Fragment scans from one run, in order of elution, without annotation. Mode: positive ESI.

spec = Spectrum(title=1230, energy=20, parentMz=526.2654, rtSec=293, ions={104.107: 458, 105.110: 40, 141.016: 45, 159.028: 34, 184.071: 543, 185.075: 42, 205.120: 47, 287.201: 368, 288.204: 72, 333.208: 45, 414.301: 32, 463.233: 790, 464.236: 215, 465.237: 55, 506.359: 47, 523.361: 111, 524.372: 999, 526.265: 113})

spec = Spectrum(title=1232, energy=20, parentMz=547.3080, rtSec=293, ions={104.107: 788, 105.112: 87, 184.071: 769, 185.075: 102, 414.301: 963, 415.305: 227, 416.307: 57, 432.313: 405, 433.315: 114, 449.341: 77, 544.341: 572, 545.343: 999, 547.305: 86})

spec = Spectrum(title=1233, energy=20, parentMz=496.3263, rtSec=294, ions={86.097: 39, 104.108: 768, 105.111: 34, 184.072: 999, 185.075: 62, 478.329: 73, 494.326: 42})

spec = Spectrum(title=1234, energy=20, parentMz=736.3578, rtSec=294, ions={73.066: 200, 89.060: 999, 101.060: 229, 101.097: 240, 103.076: 433, 115.112: 153, 133.085: 809, 147.100: 335, 159.137: 171, 177.110: 317, 191.126: 377, 205.143: 227})

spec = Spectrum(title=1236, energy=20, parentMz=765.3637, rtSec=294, ions={73.028: 173, 73.065: 257, 87.045: 184, 89.060: 999, 101.059: 181, 101.096: 229, 103.076: 604, 115.111: 181, 117.091: 210, 133.085: 743, 145.121: 195, 147.100: 396, 177.111: 304, 191.126: 292, 235.152: 185})

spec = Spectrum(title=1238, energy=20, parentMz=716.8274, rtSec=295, ions={89.060: 999, 101.061: 266, 101.096: 207, 103.076: 522, 133.084: 720, 147.100: 298, 177.110: 384, 191.128: 257})

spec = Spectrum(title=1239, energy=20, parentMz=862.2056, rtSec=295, ions={89.060: 999, 103.075: 521, 133.085: 897, 145.120: 383, 147.100: 431, 191.126: 383})

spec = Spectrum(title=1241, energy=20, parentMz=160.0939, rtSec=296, ions={72.081: 92, 100.076: 999})

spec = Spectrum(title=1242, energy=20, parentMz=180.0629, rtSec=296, ions={105.034: 999, 135.054: 145})

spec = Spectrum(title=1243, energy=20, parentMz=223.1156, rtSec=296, ions={103.039: 893, 122.067: 999, 150.060: 764, 186.081: 668})

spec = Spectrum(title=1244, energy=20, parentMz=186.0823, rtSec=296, ions={79.055: 859, 85.028: 733, 93.070: 790, 107.049: 814, 121.063: 999, 149.057: 361})

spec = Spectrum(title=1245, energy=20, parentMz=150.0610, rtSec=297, ions={86.060: 999, 87.064: 89, 92.050: 231, 108.045: 276, 110.060: 241, 136.038: 445})

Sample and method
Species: Homo sapiens
Acquired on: Bruker Impact II QqTOF
Study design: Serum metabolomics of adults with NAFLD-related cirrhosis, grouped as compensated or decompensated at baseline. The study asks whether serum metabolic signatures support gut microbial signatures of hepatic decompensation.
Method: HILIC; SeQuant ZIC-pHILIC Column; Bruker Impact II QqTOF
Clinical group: compensated NAFLD-related cirrhosis
Material: serum
Sample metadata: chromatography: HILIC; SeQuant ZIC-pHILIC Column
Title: Cirrhosis-related metabolomics study
